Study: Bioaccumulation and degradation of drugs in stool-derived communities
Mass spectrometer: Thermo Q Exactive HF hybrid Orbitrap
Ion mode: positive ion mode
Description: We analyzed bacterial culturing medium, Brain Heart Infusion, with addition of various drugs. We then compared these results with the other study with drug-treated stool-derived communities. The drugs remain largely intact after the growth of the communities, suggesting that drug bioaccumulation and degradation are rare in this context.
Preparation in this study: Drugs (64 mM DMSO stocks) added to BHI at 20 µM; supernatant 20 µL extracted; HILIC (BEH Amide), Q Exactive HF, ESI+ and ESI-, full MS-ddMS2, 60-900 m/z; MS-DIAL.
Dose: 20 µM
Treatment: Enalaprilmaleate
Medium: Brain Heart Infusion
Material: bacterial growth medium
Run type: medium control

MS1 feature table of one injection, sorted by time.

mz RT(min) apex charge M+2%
298.1163 1.23 4.1e6 1 -
376.0592 1.23 6.4e5 - -
573.2436 1.23 5.5e5 - -
69.0328 1.23 4.9e5 - -
69.0340 1.23 3.2e5 - -
159.0765 1.24 3.2e5 - -
194.1540 1.25 1.7e6 - -
207.1241 1.25 7.6e5 - -
229.1382 1.25 7.2e5 - -
231.0800 1.25 6.3e5 - -
150.0583 1.25 6.0e5 - -
210.1238 1.25 5.0e5 - -
333.2022 1.25 3.5e5 - -
183.1492 1.25 3.4e5 - -
166.0864 1.25 3.8e6 1 -
120.0810 1.26 2.4e6 1 -
169.0584 1.26 2.2e6 - -
311.0737 1.26 8.5e5 - -
239.1391 1.26 8.0e5 - -
260.1122 1.26 5.7e5 - -
242.0223 1.26 4.5e5 - -
60.0450 1.27 2.9e6 - -
230.1024 1.27 1.7e6 - -
181.1335 1.27 1.6e6 1 -
231.1340 1.27 1.6e6 - -
127.0391 1.27 1.6e6 - -
302.1332 1.27 8.5e5 - -
343.2062 1.27 7.2e5 - -
259.1289 1.27 5.8e5 - -
102.0552 1.27 4.1e5 - -
263.1064 1.27 3.4e5 - -
184.1160 1.28 6.2e5 - -
146.0812 1.28 3.9e5 - -
447.1989 1.28 3.8e5 - -
195.1129 1.28 1.0e6 - -
323.1118 1.28 5.3e5 - -
140.0529 1.28 3.4e5 - -
132.0657 1.30 8.9e5 - -
227.0114 1.30 5.3e5 - -
224.0918 1.30 5.1e5 - -
344.0539 1.30 3.5e5 - -
160.0969 1.30 3.2e5 - -
167.0638 1.30 3.4e5 - -
342.2025 1.31 3.9e6 - -
241.1547 1.31 1.9e6 1 -
223.1441 1.31 1.6e6 - -
316.1867 1.31 1.3e6 - -
170.1540 1.31 5.7e5 - -
144.0656 1.32 5.6e5 - -
364.1849 1.32 5.0e5 - -
168.1212 1.32 4.6e5 - -
74.0969 1.34 4.3e6 - -
60.0449 1.34 2.9e6 - -
288.1958 1.34 6.7e5 1 -
184.0969 1.34 6.5e5 - -
159.0916 1.34 5.7e5 - -
228.0847 1.34 3.9e5 - -
168.0478 1.34 3.9e5 - -
201.1234 1.34 1.6e6 1 -
253.1125 1.34 3.8e5 - -
119.0898 1.35 4.2e5 - -
338.1689 1.35 4.0e5 - -
125.0711 1.36 3.3e6 - -
161.0921 1.36 2.9e6 1 -
115.0868 1.36 7.6e5 - -
201.1023 1.36 1.7e6 1 -
125.1074 1.36 7.6e5 - -
251.1027 1.36 7.2e5 - -
180.0880 1.36 5.1e5 - -
143.0815 1.36 4.1e5 - -
286.1761 1.36 3.5e5 - -
252.1092 1.37 3.9e6 - -
190.1074 1.37 1.6e6 1 -
197.0921 1.37 9.7e5 - -
397.2447 1.37 8.0e5 - -
507.1175 1.37 7.0e5 1 -
172.0968 1.37 7.0e5 - -
257.1133 1.37 6.0e5 - -
158.1540 1.37 6.0e5 - -
223.1078 1.37 3.8e5 - -
268.1450 1.37 3.5e5 - -
249.0845 1.38 8.2e5 - -
169.1336 1.38 7.0e5 - -
363.0751 1.38 3.2e5 - -
136.0618 1.38 9.7e5 - -
255.1339 1.38 4.7e5 - -
125.0711 1.39 3.9e6 - -
322.0485 1.39 1.5e6 1 -
384.3472 1.39 6.2e5 - -
430.2665 1.39 5.8e5 1 -
253.1912 1.39 3.9e5 - -
74.0969 1.40 4.5e6 - -
413.2395 1.40 1.8e6 - -
435.2215 1.40 1.7e6 - -
250.0589 1.40 7.6e5 - -
263.1502 1.40 4.7e5 - -
232.1191 1.40 3.4e5 - -
453.2709 1.40 3.3e5 - -
316.1292 1.41 1.4e6 1 -
492.1176 1.41 8.6e5 1 -
338.3417 1.41 5.3e5 - -
254.1024 1.41 3.5e5 - -
127.0615 1.42 6.6e5 - -
246.1125 1.43 1.3e6 1 -
193.1336 1.43 1.0e6 1 -
142.0975 1.43 9.3e5 - -
390.2021 1.43 4.6e5 - -
537.5354 1.43 4.4e5 - -
200.0917 1.43 1.3e6 - -
445.1805 1.43 4.7e5 - -
299.0325 1.43 4.4e5 - -
414.2429 1.43 4.4e5 - -
312.0276 1.44 1.0e6 1 -
222.0873 1.44 4.7e5 - -
128.0455 1.44 3.6e5 - -
195.0765 1.45 4.4e6 - -
125.0711 1.45 4.0e6 - -
128.0820 1.45 2.7e6 1 -
215.1024 1.45 1.6e6 1 -
213.1002 1.45 6.9e5 - -
110.0351 1.45 9.1e5 - -
214.0850 1.45 3.8e5 - -
60.0449 1.46 2.9e6 - -
127.0615 1.46 7.2e5 - -
218.1023 1.47 4.0e6 1 -
395.1595 1.47 6.5e5 - -
186.0760 1.47 6.1e5 - -
417.1412 1.47 3.7e5 - -
353.0542 1.47 3.2e5 - -
248.1025 1.47 1.1e6 - -
240.0842 1.47 5.5e5 - -
206.0457 1.48 1.7e6 - -
222.0197 1.48 8.8e5 - -
572.3077 1.48 6.1e5 1 -
307.1499 1.48 6.1e5 - -
312.1342 1.49 2.0e6 1 -
225.1597 1.49 1.0e6 - -
267.0774 1.49 9.8e5 - -
454.2298 1.49 3.7e5 - -
244.1181 1.49 3.6e5 - -
178.0975 1.51 1.2e6 1 -
127.0391 1.51 9.1e5 - -
181.0607 1.52 1.1e6 - -
218.0846 1.52 8.5e5 - -
198.0873 1.52 6.7e5 - -
154.0499 1.52 3.6e5 - -
105.0701 1.52 2.4e6 - -
287.1634 1.52 5.9e5 - -
183.0764 1.52 5.4e5 - -
558.2920 1.52 3.9e5 1 -
151.1230 1.52 3.6e5 - -
142.1227 1.53 1.1e6 - -
104.1073 1.54 3.7e6 - -
130.0864 1.54 3.4e6 - -
118.1228 1.54 1.5e6 - -
229.1219 1.54 7.7e5 - -
150.0914 1.54 6.8e5 - -
426.1904 1.54 6.8e5 - -
191.0485 1.54 2.9e6 1 -
154.0863 1.54 2.6e6 1 -
197.1730 1.54 2.5e6 - -
181.0971 1.54 1.3e6 - -
61.2732 1.54 3.5e5 - -
267.1452 1.55 2.7e6 1 -
290.1533 1.55 1.5e6 1 -
230.0481 1.55 1.5e6 1 -
134.0965 1.55 4.8e5 - -
305.1528 1.55 4.7e5 - -
202.1802 1.55 3.7e5 - -
269.1608 1.55 3.4e5 - -
332.2002 1.56 8.6e5 - -
366.1847 1.56 7.4e5 - -
248.1128 1.56 5.7e5 - -
71.0860 1.56 4.5e5 - -
273.1235 1.56 3.6e5 - -
94.0654 1.56 3.4e6 - -
224.9957 1.56 4.9e5 - -
194.0812 1.56 3.8e5 - -
121.0762 1.57 1.9e6 1 -
154.0975 1.57 1.8e6 1 -
145.0761 1.57 1.5e6 - -
107.0705 1.57 1.0e6 - -
130.1227 1.57 9.7e5 - -
144.1019 1.57 9.4e5 - -
433.1750 1.57 3.6e5 - -
323.1238 1.57 3.3e5 - -
319.1184 1.58 4.2e6 1 -
237.1598 1.58 1.5e6 1 -
98.0967 1.58 1.3e6 - -
101.1076 1.58 1.0e6 - -
225.1233 1.58 9.1e5 - -
138.0914 1.58 8.5e5 - -
239.1754 1.58 7.4e5 - -
185.0921 1.58 4.7e5 - -
256.1180 1.58 3.4e5 - -
235.1078 1.58 3.3e5 - -
192.1495 1.58 3.2e5 - -
380.1500 1.58 1.3e6 1 -
215.9955 1.58 4.3e5 - -
310.1761 1.58 3.3e5 - -
174.0761 1.58 3.1e5 - -
361.1731 1.59 5.6e5 - -
316.1498 1.59 3.9e5 - -
94.0655 1.60 4.5e6 1 -
148.0968 1.60 3.2e6 - -
211.1077 1.60 1.5e6 1 16
417.0953 1.60 8.3e5 - -
623.3399 1.60 8.2e5 - -
373.2448 1.60 6.1e5 - -
360.2130 1.60 5.9e5 - -
89.0601 1.60 5.7e5 - -
265.1174 1.60 5.1e5 - -
350.1690 1.60 4.0e5 - -
374.2285 1.60 3.5e5 - -
592.2951 1.60 3.3e5 - -
463.2413 1.60 1.7e6 1 -
195.1493 1.60 1.5e6 1 -
171.1492 1.60 8.5e5 - -
271.1660 1.60 8.3e5 - -
259.1440 1.60 7.1e5 1 -
439.2554 1.60 6.5e5 - -
204.0867 1.60 4.6e5 - -
345.2134 1.60 4.1e5 - -
141.1023 1.61 2.5e6 1 -
212.1282 1.61 1.3e6 1 -
209.1285 1.61 9.8e5 - -
374.1745 1.61 8.0e5 - -
343.0588 1.61 7.5e5 - -
97.9691 1.61 7.2e5 - -
539.1799 1.61 5.6e5 - -
287.0697 1.61 4.9e5 - -
250.1287 1.61 4.5e5 - -
236.1645 1.61 4.1e5 - -
140.0819 1.62 1.9e6 1 -
570.3137 1.62 1.0e6 1 -
232.1446 1.62 8.4e5 - -
257.1284 1.62 7.9e5 - -
228.1344 1.62 6.2e5 - -
384.0852 1.62 5.8e5 - -
288.1918 1.62 5.2e5 - -
273.1597 1.62 4.5e5 - -
315.1703 1.62 3.3e5 - -
284.1605 1.63 9.4e5 - -
136.5074 1.63 6.1e5 - -
135.6184 1.63 6.0e5 - -
227.1501 1.63 1.3e6 - -
119.0354 1.63 9.7e5 - -
60.7828 1.63 5.5e5 - -
364.2231 1.63 5.4e5 - -
117.0661 1.63 4.4e5 - -
60.7838 1.63 4.1e5 - -
60.0449 1.64 3.8e6 - -
195.1129 1.64 2.2e6 - -
165.1024 1.64 1.9e6 - -
69.0452 1.64 1.5e6 - -
338.0798 1.64 1.3e6 1 -
277.0132 1.64 1.2e6 - -
315.1452 1.64 1.0e6 - -
507.2430 1.64 1.0e6 1 -
376.1869 1.64 7.1e5 - -
235.9867 1.64 7.0e5 - -
457.2657 1.64 5.2e5 - -
188.1645 1.64 4.7e5 - -
538.3237 1.64 4.6e5 - -
176.1071 1.64 4.4e5 - -
379.1064 1.64 3.8e5 - -
645.3218 1.64 3.4e5 - -
428.2142 1.64 9.6e5 - -
179.1179 1.64 8.7e5 - -
115.0868 1.64 7.0e5 - -
230.1400 1.64 5.6e5 - -
126.0745 1.64 4.1e5 - -
244.1310 1.64 3.7e5 - -
331.2242 1.64 3.4e5 - -
354.1344 1.65 3.3e6 1 -
155.1179 1.65 7.6e5 - -
285.1439 1.65 6.4e5 - -
103.0545 1.65 5.7e5 - -
352.1731 1.65 5.0e5 - -
536.3079 1.65 4.9e5 - -
221.1284 1.65 4.9e5 - -
302.1710 1.65 4.6e5 - -
98.0716 1.65 4.4e5 - -
111.0555 1.66 3.1e6 - -
97.0764 1.66 2.9e6 1 -
340.1690 1.66 9.7e5 1 -
158.0925 1.66 6.7e5 - -
116.1072 1.66 6.3e5 - -
541.1231 1.66 6.1e5 - -
275.1602 1.66 5.5e5 - -
146.0965 1.66 3.5e5 - -
166.0726 1.66 3.2e5 - -
301.1759 1.66 3.2e5 - -
155.0815 1.67 2.6e6 1 -
379.1725 1.67 2.3e6 1 -
229.1183 1.67 2.2e6 - -
169.0608 1.67 1.8e6 - -
258.1350 1.67 1.7e6 - -
241.0618 1.67 1.1e6 - -
128.0819 1.67 1.0e6 - -
113.1076 1.67 7.5e5 - -
340.0227 1.67 7.4e5 - -
281.0332 1.67 6.7e5 - -
211.0901 1.67 4.2e5 - -
386.0277 1.67 4.1e5 - -
245.0769 1.67 1.1e6 - -
217.1183 1.67 1.0e6 - -
264.1377 1.67 8.6e5 - -
171.1128 1.67 8.1e5 - -
267.1703 1.67 7.4e5 - -
253.1548 1.67 6.4e5 - -
175.1190 1.67 6.2e5 - -
189.1135 1.67 5.6e5 - -
377.1002 1.67 5.4e5 - -
99.0556 1.67 5.0e5 - -
299.1240 1.67 4.2e5 - -
168.0655 1.67 3.6e5 - -
273.0844 1.68 4.0e6 1 -
236.9705 1.68 1.3e6 - -
295.0663 1.68 1.3e6 - -
345.0016 1.68 1.2e6 - -
175.0017 1.68 1.1e6 - -
277.9970 1.68 9.0e5 - -
216.1019 1.68 5.6e5 - -
415.1977 1.68 4.6e5 - -
207.1127 1.68 4.1e5 - -
381.0491 1.68 3.6e5 - -
322.1256 1.68 3.2e5 - -
192.1595 1.69 3.3e6 1 -
113.0348 1.69 2.0e6 - -
257.1497 1.69 5.5e5 - -
355.1183 1.69 4.2e5 - -
96.0447 1.69 4.2e5 - -
95.0495 1.69 4.0e5 - -
435.0347 1.69 3.7e5 - -
119.0162 1.69 3.5e5 - -
138.0429 1.69 2.6e6 - -
114.0663 1.69 2.6e6 - -
278.1135 1.69 2.6e6 1 -
182.1037 1.69 1.4e6 - -
225.1597 1.69 9.3e5 - -
486.1766 1.69 7.5e5 - -
302.1137 1.69 7.3e5 - -
149.0233 1.69 4.6e5 - -
102.1029 1.70 2.5e6 - -
213.1234 1.70 1.3e6 - -
170.0924 1.70 8.7e5 - -
237.0966 1.70 6.3e5 - -
282.1546 1.70 5.9e5 - -
260.1857 1.70 4.5e5 - -
67.2758 1.70 4.3e5 - -
146.0713 1.70 3.4e6 1 -
120.0558 1.70 2.6e6 - -
100.1124 1.70 2.2e6 - -
254.1233 1.70 2.2e6 - -
284.1394 1.70 2.1e6 - -
144.0808 1.70 2.1e6 - -
118.1228 1.70 2.0e6 - -
211.1441 1.70 1.0e6 - -
137.0158 1.70 9.3e5 - -
458.0619 1.70 9.2e5 - -
259.0790 1.70 8.2e5 - -
161.1074 1.70 7.9e5 - -
566.0927 1.70 7.2e5 - -
274.2741 1.70 7.0e5 - -
230.1289 1.70 6.0e5 - -
152.0705 1.70 5.8e5 - -
346.1872 1.70 5.3e5 - -
210.1350 1.70 4.6e5 - -
297.1454 1.70 4.5e5 - -
134.0713 1.70 3.9e5 - -
236.1503 1.70 3.9e5 - -
113.0712 1.70 3.8e5 - -
324.2279 1.70 3.8e5 - -
165.0789 1.70 3.7e5 - -
451.1606 1.70 3.7e5 - -
195.0989 1.70 3.5e5 - -
167.0897 1.70 3.4e5 - -
101.0343 1.70 3.4e5 - -
118.0653 1.71 2.6e6 - -
467.1998 1.71 8.8e5 - -
163.0602 1.71 7.3e5 - -
124.0757 1.71 7.0e5 - -
269.3379 1.71 6.8e5 - -
185.1284 1.71 6.6e5 - -
266.8785 1.71 6.3e5 - -
130.1592 1.71 5.1e5 - -
186.1489 1.71 4.2e5 - -
180.1019 1.71 3.7e5 - -
178.0728 1.71 3.3e5 - -
67.0264 1.72 3.9e6 - -
319.1616 1.72 7.6e5 - -
145.0608 1.72 4.4e5 - -
368.0288 1.72 2.9e6 1 -
363.0498 1.72 2.3e6 - -
136.0756 1.72 1.3e6 - -
229.0972 1.72 1.1e6 - -
313.1619 1.72 1.1e6 - -
350.1554 1.72 1.0e6 - -
163.0866 1.72 6.7e5 - -
